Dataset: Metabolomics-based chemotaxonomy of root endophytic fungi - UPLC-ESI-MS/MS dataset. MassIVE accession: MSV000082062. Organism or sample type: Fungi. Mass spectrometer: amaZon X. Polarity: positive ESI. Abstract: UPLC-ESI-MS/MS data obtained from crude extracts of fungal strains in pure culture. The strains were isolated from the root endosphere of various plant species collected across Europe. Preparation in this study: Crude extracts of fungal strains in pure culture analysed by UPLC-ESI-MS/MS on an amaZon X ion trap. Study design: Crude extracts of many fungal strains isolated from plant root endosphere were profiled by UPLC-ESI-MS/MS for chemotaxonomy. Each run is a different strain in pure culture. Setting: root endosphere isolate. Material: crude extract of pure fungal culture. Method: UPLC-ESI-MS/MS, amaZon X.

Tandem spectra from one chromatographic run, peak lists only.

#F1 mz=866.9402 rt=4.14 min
720.3693 999
721.3665 694
722.3854 598
611.0712 527
412.1828 299
850.4320 265
511.8881 228
768.0845 224
612.0171 201
414.1552 179
672.2408 172
846.7350 168
609.8641 160
610.0862 159

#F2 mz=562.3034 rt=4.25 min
408.8033 999
478.8221 689
460.8082 578
367.7953 318
434.8024 282
409.8492 262
491.8611 253
447.8831 237
473.9561 211
478.9992 189
391.8580 176
432.8129 164
479.7890 164
305.7917 150

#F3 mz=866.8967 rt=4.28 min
611.1099 999
612.0535 616
721.3253 608
610.0864 519
628.7734 415
634.5532 337
377.9905 269
574.4830 260
613.9927 255
822.0545 249
828.9957 248
829.7410 248
720.2269 247
753.1780 240

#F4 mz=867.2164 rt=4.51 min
722.4296 999
720.3768 457
721.3774 357
723.3884 311
412.0936 196
414.0902 119
413.0903 108
850.3542 74
850.5373 71
415.1679 68
851.4553 60
720.6208 57
394.0743 52
721.5220 51

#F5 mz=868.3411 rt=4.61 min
722.3554 999
723.3654 475
414.1512 300
866.4839 246
724.3585 141
415.1220 78
722.5869 69
720.2758 28
398.1768 22

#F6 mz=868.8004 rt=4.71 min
722.3502 999
378.1007 684
850.4650 561
724.3807 531
723.4219 408
851.5224 344
722.5612 315
379.1226 309
414.1163 217
850.6331 158
396.0295 131
397.1450 126
416.0388 113
412.1539 113

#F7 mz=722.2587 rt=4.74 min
378.1126 999
704.3597 605
705.3248 351
576.2354 342
396.1270 188
577.2429 150
706.3393 131
379.1465 120
414.0784 72
394.1167 69
397.0897 68
414.3079 68
556.2546 62
483.0764 61

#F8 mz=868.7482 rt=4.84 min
706.3323 999
707.3428 536
724.3831 522
850.5348 426
722.3235 423
723.4554 346
706.5519 307
631.0178 251
410.0966 227
629.9862 221
707.5385 219
561.3464 213
560.2844 203
398.0480 168

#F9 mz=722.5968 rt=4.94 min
560.3104 999
398.1761 866
561.2689 312
399.0773 210
704.2890 169
483.1080 113
398.8676 112
636.1158 100
367.3031 92
499.8969 66
576.9924 62
418.9603 57
703.9280 56
533.0535 53

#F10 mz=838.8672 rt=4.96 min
692.3814 999
560.3840 602
398.1503 568
707.3047 363
693.5507 363
693.3089 349
599.0531 254
706.6693 239
706.3915 238
399.1105 218
707.5434 215
774.1511 196
693.7105 179
597.0638 166

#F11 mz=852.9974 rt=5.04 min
706.3951 999
707.3853 777
398.1264 240
708.3656 225
399.1432 155
706.5793 147
398.2511 37
381.1820 34
709.3058 33
380.1124 25
562.1814 25

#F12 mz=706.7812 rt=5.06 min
560.2759 999
398.1263 757
561.2805 638
399.1255 187
380.2406 104
398.4529 52
560.6744 35
366.1823 34
381.0052 30
562.1819 26
399.3557 24
689.2724 21
563.2905 20
